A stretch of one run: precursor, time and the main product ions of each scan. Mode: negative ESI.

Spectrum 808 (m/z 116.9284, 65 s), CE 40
> 25 %: 100.9258

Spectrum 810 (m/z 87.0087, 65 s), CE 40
> 25 %: 87.0087	78.9587

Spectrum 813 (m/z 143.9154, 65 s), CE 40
> 25 %: 99.9258
5–25 %: 143.9156
≤ 5 %: 70.5185	65.1679

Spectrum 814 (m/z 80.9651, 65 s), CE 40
> 25 %: 80.9653	78.9590
5–25 %: 62.9639

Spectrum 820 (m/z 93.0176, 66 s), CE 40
> 25 %: 76.9875	74.9907	73.0114	65.0395

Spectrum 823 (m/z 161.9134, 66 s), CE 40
> 25 %: 115.9206
5–25 %: 161.9132	144.8911

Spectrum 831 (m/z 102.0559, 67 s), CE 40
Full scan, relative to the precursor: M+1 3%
> 25 %: 102.0558	73.0295
5–25 %: 61.9883

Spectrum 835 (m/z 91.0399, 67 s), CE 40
> 25 %: 74.9907
5–25 %: 59.9670

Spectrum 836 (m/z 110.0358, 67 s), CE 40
> 25 %: 110.0360	55.0298
5–25 %: 53.0448

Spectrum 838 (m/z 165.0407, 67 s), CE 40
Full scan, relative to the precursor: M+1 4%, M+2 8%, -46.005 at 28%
> 25 %: 149.0093	79.9572
5–25 %: 165.0408	121.0294	74.9906
≤ 5 %: 91.0222	80.9651

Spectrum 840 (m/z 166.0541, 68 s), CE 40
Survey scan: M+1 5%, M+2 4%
> 25 %: 79.9573	68.9957
5–25 %: 151.0057
≤ 5 %: 83.0139	80.9567

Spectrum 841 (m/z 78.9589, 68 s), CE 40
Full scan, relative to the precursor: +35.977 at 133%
> 25 %: 78.9589
≤ 5 %: 78.9187

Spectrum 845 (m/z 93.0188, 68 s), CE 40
> 25 %: 76.9875	74.9907	73.0113	65.0395

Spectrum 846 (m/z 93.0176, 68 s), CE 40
> 25 %: 76.9875	74.9907	73.0115	65.0394

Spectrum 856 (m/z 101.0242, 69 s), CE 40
> 25 %: 101.0240	99.1129	57.0340

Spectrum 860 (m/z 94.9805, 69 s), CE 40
> 25 %: 77.9695
5–25 %: 78.9590

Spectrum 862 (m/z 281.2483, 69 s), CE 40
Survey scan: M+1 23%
> 25 %: 281.2484
≤ 5 %: 169.8510

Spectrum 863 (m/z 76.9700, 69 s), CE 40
> 25 %: 76.9700
≤ 5 %: 61.9640	59.9851	59.9671

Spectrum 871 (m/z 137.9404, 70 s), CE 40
> 25 %: 137.9405	111.9374	108.0216

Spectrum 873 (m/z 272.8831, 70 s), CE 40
> 25 %: 272.8830	116.9284
5–25 %: 61.9881
≤ 5 %: 229.8636

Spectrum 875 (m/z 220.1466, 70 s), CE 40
> 25 %: 220.1465	205.1233
5–25 %: 148.0530
≤ 5 %: 191.9392	146.9001	145.0340

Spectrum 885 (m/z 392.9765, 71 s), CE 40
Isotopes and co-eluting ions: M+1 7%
> 25 %: 392.9767
5–25 %: 242.9856	192.9897	118.9928
≤ 5 %: 342.9776	304.2806	228.9709	180.8907	92.9955	68.9955

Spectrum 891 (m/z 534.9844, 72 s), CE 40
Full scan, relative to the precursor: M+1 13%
> 25 %: 417.4602	404.3332	392.9772	231.0380	230.1756

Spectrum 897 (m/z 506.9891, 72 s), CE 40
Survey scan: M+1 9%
> 25 %: 392.9770	304.2753	227.8657
5–25 %: 248.2362	242.9860	218.7529	160.1716	121.1062	105.1067	99.0987

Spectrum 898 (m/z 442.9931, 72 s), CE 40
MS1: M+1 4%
> 25 %: 442.9948	218.9860	186.9988	168.9892	166.9921
5–25 %: 382.9754	268.9832	229.0831	116.9958	96.9599

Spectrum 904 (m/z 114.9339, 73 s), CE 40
> 25 %: 114.9341
5–25 %: 97.9312	71.0502
≤ 5 %: 80.9517

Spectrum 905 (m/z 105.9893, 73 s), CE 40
> 25 %: 78.9590	65.0144	59.9963
5–25 %: 105.9893	64.0191
≤ 5 %: 102.8912

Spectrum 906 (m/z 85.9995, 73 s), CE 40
> 25 %: 85.9996
≤ 5 %: 57.8934	56.0796

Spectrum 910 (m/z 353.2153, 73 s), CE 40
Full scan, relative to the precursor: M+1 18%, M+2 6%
> 25 %: 353.2132	183.0121	96.9600
≤ 5 %: 304.2740	239.0755	225.0608	211.0441	197.0292	122.9756	79.9573

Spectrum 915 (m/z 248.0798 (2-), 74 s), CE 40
> 25 %: 248.0800	184.0017
5–25 %: 231.8893	184.5039	176.9935
≤ 5 %: 289.9604	191.0100	184.9916	79.9573	56.6681

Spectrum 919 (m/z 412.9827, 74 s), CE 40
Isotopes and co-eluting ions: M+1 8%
> 25 %: 392.9769	242.9857	192.9895
5–25 %: 412.9825	304.2988	228.8148	118.9923	99.9257	68.9956
≤ 5 %: 96.9597

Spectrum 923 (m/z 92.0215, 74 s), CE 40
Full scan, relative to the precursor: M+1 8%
> 25 %: 75.9902	74.9907
5–25 %: 92.0216	75.9942	65.0143	60.9667
≤ 5 %: 59.9671

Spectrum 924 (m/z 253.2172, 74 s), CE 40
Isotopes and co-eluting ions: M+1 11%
> 25 %: 253.2174
≤ 5 %: 129.1719

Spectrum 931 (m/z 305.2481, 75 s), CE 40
> 25 %: 305.2450
5–25 %: 261.2494	79.9573	59.0137
≤ 5 %: 259.2430	229.1163	229.0899	80.9651	78.9593	60.0171

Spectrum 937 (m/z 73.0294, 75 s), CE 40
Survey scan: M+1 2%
> 25 %: 73.0294
≤ 5 %: 72.9931

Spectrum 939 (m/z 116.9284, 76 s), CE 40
> 25 %: 100.9258

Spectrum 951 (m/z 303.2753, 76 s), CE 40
> 25 %: 259.2433	59.0137
5–25 %: 294.9400	249.7621	205.1958	155.0693
≤ 5 %: 56.9392

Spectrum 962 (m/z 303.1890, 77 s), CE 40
> 25 %: 259.2432	59.0137
5–25 %: 285.2227	205.1960	203.0074	145.8349	118.1383	51.9742

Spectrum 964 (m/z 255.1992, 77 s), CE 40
> 25 %: 230.2078

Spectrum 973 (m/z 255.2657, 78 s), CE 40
> 25 %: 255.2329

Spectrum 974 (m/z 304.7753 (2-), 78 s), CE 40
> 25 %: 261.2504	260.2469	206.1999	79.9572	59.0136
5–25 %: 259.2435	229.5796	229.5547	64.1987	60.0169

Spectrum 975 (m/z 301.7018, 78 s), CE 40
> 25 %: 257.2268	78.9591
5–25 %: 120.1147	93.0890	59.0136

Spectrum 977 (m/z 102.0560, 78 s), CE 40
> 25 %: 102.0560	73.0294

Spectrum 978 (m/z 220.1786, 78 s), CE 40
> 25 %: 220.1789	205.1235
5–25 %: 148.0528
≤ 5 %: 186.2302	150.9994	146.0262	141.9233	55.0469	55.0365	50.9496

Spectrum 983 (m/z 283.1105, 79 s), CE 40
> 25 %: 283.1095	174.0782	70.8196	70.8153

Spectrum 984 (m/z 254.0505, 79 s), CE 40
> 25 %: 230.8723	183.9167	166.0535	158.0617	153.0105	124.0764

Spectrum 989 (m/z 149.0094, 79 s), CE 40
> 25 %: 149.0095
5–25 %: 74.9907
≤ 5 %: 136.9729	121.0657	121.0292	93.0014

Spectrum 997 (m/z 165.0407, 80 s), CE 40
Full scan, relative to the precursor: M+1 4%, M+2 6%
> 25 %: 150.0095	79.9573
5–25 %: 151.0057	149.0095	74.9907	68.9957
≤ 5 %: 91.0221	80.9650	75.9900

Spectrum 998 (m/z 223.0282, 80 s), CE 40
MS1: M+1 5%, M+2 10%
> 25 %: 207.9972	150.0093	149.0095	93.0013	75.9901	74.9907
5–25 %: 94.0005	59.9669	56.0097	56.0061

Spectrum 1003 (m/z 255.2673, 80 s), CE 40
> 25 %: 255.2330

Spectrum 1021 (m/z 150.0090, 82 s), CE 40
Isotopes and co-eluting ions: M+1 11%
> 25 %: 150.0097
5–25 %: 75.9902	74.9907
≤ 5 %: 136.0163	94.0004	93.0012	75.9943

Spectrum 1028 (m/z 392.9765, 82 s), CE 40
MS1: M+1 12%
> 25 %: 392.9766
5–25 %: 242.9860	192.9890	118.9924
≤ 5 %: 342.9797	254.9872	168.9892	92.9955	78.9590	68.9957

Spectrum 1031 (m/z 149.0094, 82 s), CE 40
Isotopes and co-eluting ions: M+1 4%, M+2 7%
> 25 %: 136.0164	121.0294	91.0188	76.9875
5–25 %: 119.0138	108.0210	93.0345	93.0008	92.0267	74.9906

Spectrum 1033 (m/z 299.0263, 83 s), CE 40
> 25 %: 299.0280	282.9933	266.9836	185.0068	151.0063	150.9886	149.0094
5–25 %: 266.9606	208.9764	152.9681

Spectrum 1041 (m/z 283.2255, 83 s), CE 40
> 25 %: 227.8798

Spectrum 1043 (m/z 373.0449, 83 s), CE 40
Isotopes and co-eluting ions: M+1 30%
> 25 %: 373.0448	357.0140	225.0066	208.9763
5–25 %: 358.9932	282.9954	266.9640	150.9888	91.0220	74.9907

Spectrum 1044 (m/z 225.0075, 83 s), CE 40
> 25 %: 208.9951	208.9760	151.0058	149.0095	76.9876	74.9907
5–25 %: 150.0097	93.0013	75.9901	59.9670

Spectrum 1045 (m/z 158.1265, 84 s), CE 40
> 25 %: 158.1267
≤ 5 %: 131.0358	115.0764	77.0608	69.9909

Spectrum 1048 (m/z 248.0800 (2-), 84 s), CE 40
> 25 %: 248.0798	184.0016
5–25 %: 184.5043	176.9941	79.9571
≤ 5 %: 228.5815	191.0093

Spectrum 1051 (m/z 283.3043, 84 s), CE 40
> 25 %: 283.2641
≤ 5 %: 283.1912

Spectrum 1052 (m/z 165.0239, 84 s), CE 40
> 25 %: 149.0094
5–25 %: 74.9906
≤ 5 %: 91.0220

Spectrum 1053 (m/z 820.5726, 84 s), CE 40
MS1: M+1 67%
> 25 %: 281.2486	255.2330	125.0008	78.9590
5–25 %: 699.5048	445.2705	419.2561	179.0121	163.0166	152.9962

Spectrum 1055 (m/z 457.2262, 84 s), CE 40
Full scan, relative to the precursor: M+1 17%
> 25 %: 115.9206	100.9335
5–25 %: 457.2267	172.9548	152.9957	116.9283	99.9258	78.9589

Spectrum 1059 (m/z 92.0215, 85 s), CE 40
> 25 %: 75.9901	74.9907
5–25 %: 92.0205	75.9942	75.9622	60.9666	59.9670

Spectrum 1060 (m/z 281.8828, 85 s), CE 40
> 25 %: 265.2513	229.9306	229.8921	229.8693	68.0645	58.0295

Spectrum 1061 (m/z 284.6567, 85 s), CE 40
> 25 %: 217.9527	71.0660

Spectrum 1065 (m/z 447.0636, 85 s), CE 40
> 25 %: 225.0076	208.9763	78.9590
5–25 %: 149.0007	125.0005
≤ 5 %: 357.0146	243.0182	225.0333	74.9906

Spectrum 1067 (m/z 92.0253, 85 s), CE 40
> 25 %: 75.9901	74.9907
5–25 %: 75.9941	60.9668	59.9670
≤ 5 %: 75.9623

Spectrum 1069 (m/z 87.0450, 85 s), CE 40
> 25 %: 87.0451
≤ 5 %: 78.9590

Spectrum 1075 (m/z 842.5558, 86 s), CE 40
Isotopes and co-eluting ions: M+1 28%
> 25 %: 303.2330	255.2330	78.9590
5–25 %: 721.4802	317.2489	152.9959	125.0004
≤ 5 %: 419.2567	181.0273	59.0137

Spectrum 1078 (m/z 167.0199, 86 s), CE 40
> 25 %: 151.0059
5–25 %: 149.0096	76.9876	74.9907	68.9957
≤ 5 %: 76.9700

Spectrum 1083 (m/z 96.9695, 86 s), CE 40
> 25 %: 78.9590
5–25 %: 96.9696	78.9670	69.0345

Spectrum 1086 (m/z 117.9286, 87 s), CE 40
> 25 %: 117.9286
5–25 %: 100.9258

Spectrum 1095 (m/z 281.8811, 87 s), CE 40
> 25 %: 230.8232	145.8675	58.0294

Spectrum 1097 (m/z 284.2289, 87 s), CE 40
> 25 %: 71.0706	71.0659

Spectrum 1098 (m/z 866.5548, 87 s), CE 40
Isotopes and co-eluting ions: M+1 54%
> 25 %: 255.2331	78.9590
5–25 %: 745.4830	341.2498	327.2327	283.2432	152.9958	125.0008
≤ 5 %: 437.2675	419.2595

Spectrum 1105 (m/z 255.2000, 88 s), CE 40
> 25 %: 63.8073

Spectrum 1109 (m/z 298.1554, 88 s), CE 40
> 25 %: 298.1564	265.9850	184.0154	150.0094	149.0094
5–25 %: 282.0163	280.2647	278.2487	183.0121
≤ 5 %: 74.9906

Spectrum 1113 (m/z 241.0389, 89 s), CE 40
> 25 %: 225.0257
5–25 %: 91.0221	74.9907
≤ 5 %: 223.0285	151.0054	149.0098	76.9875

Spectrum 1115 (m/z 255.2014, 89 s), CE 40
> 25 %: 229.1748

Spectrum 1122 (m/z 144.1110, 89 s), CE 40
> 25 %: 144.1110
5–25 %: 101.0606	99.9256
≤ 5 %: 127.0504	99.0812	83.0501	59.0136

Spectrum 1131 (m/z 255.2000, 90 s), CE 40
> 25 %: 63.8072

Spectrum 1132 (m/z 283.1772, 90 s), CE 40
> 25 %: 70.8150

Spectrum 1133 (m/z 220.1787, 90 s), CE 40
> 25 %: 220.1783	205.1234
5–25 %: 148.0529
≤ 5 %: 192.0750	177.1280	164.0801	148.0843	147.0816	63.9443	60.0097

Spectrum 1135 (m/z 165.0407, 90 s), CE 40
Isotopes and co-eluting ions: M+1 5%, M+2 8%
> 25 %: 149.0094
5–25 %: 165.0407	74.9907
≤ 5 %: 91.0219

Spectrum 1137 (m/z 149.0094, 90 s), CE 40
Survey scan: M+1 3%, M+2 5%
> 25 %: 149.0095
5–25 %: 74.9907
≤ 5 %: 93.0013	59.9670

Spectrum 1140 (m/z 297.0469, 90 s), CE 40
> 25 %: 297.0473	264.9846	183.0121	149.0095
5–25 %: 281.0162
≤ 5 %: 223.0295	197.0275	78.9590	74.9905	62.9639

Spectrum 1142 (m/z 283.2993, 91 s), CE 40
> 25 %: 227.7753	227.7494	70.8150

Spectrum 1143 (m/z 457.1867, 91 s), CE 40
> 25 %: 115.9207	100.9336
5–25 %: 172.9546	152.9957	116.9286	99.9258
≤ 5 %: 78.9590

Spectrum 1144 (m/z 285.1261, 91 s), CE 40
> 25 %: 78.9590
5–25 %: 285.1296	223.2091	94.0370

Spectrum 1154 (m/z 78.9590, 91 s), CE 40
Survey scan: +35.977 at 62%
> 25 %: 78.9591
≤ 5 %: 78.9189

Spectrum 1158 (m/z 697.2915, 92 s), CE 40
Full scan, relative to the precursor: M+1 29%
> 25 %: 279.1869	278.1844	277.1809	78.9590	60.9930	59.0137
5–25 %: 419.2453	418.2419	255.2330	205.1603

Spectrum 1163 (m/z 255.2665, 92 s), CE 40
> 25 %: 255.2330

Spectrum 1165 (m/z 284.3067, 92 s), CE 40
> 25 %: 229.8931	71.0704	71.0658

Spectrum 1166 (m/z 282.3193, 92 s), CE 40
> 25 %: 159.9818	58.0296

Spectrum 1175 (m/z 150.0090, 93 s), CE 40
> 25 %: 150.0098
5–25 %: 74.9906
≤ 5 %: 136.0166	121.0293	94.0007	93.0346	93.0011	91.0192	75.9942	75.9901

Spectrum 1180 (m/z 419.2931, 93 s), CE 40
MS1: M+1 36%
> 25 %: 419.2934	78.9590
5–25 %: 167.0114	125.0007
≤ 5 %: 255.2330

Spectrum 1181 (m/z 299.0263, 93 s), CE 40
> 25 %: 299.0231	282.9943	150.9888
5–25 %: 266.9594	208.9762	152.9680	151.0063	149.0095
≤ 5 %: 185.0078	74.9907

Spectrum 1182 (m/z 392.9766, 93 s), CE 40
> 25 %: 392.9768
5–25 %: 242.9859	192.9895	118.9921
≤ 5 %: 342.9807	304.2862	227.2481	92.9955	78.9588	68.9956

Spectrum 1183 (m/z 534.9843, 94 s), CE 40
> 25 %: 392.9759	277.1802	196.1368	192.2405	121.1588	52.9327

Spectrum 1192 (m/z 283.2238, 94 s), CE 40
> 25 %: 229.1696

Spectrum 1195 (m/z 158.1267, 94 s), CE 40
> 25 %: 158.1268
≤ 5 %: 141.8903	136.1658	131.0359	115.0756	101.0268	97.0657

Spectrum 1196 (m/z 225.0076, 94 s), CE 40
> 25 %: 208.9955	208.9766	151.0058	76.9876	74.9907
5–25 %: 150.9888	149.0094	94.9982	93.0011	75.9903

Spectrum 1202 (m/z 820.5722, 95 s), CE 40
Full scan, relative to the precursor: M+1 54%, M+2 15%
> 25 %: 281.2486	255.2331	125.0008	78.9590
5–25 %: 699.4986	445.2740	419.2572	179.0113	152.9956	71.0138

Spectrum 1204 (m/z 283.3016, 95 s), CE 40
> 25 %: 227.7654

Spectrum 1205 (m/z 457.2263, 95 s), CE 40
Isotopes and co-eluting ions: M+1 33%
> 25 %: 115.9206	100.9335
5–25 %: 457.2272	172.9547	152.9957	116.9285	99.9256

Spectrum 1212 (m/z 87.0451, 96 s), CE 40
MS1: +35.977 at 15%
> 25 %: 87.0451
≤ 5 %: 68.3782	57.0345

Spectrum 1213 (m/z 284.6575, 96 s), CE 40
> 25 %: 276.8914	173.9167	71.0700	71.0663	67.0709

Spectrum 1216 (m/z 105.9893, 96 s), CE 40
> 25 %: 78.9590	65.0144	64.0191	59.9963
5–25 %: 105.9894

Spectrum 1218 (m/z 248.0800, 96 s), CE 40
> 25 %: 248.0800	184.0017
5–25 %: 191.0095	176.9937	79.9573

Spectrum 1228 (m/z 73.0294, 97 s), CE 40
> 25 %: 73.0294
≤ 5 %: 71.0140

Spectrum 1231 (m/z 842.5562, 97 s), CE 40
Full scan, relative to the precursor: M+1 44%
> 25 %: 303.2333	255.2330	78.9590
5–25 %: 721.4766	317.2496	152.9953	125.0005
≤ 5 %: 285.2213	71.0137	59.0135

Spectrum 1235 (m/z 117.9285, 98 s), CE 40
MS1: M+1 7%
> 25 %: 117.9286
5–25 %: 100.9258

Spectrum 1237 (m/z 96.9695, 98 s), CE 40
> 25 %: 78.9590
5–25 %: 96.9696	69.0345

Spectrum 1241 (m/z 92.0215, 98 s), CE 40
> 25 %: 75.9901	74.9907
5–25 %: 92.0213	75.9942	65.0142	60.9665	59.9670
≤ 5 %: 75.9620

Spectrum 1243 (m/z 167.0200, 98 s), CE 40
> 25 %: 151.0058
5–25 %: 149.0095	74.9906	68.9957
≤ 5 %: 167.0198	79.9573	76.9875	76.9700

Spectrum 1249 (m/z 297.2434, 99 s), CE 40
> 25 %: 297.2413	264.9846	183.0120	149.0094
5–25 %: 281.0155	78.9588	74.9905	62.9640
≤ 5 %: 223.0278	197.0283

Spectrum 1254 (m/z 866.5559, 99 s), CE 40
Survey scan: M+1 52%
> 25 %: 255.2330	78.9590
5–25 %: 341.2475	327.2328	152.9956	125.0006
≤ 5 %: 437.2664	283.2430	168.0427	60.9927

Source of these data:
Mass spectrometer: Thermo Q Exactive HF-X Orbitrap
Run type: pooled QC
Method: data-dependent MS/MS, negative mode
Sample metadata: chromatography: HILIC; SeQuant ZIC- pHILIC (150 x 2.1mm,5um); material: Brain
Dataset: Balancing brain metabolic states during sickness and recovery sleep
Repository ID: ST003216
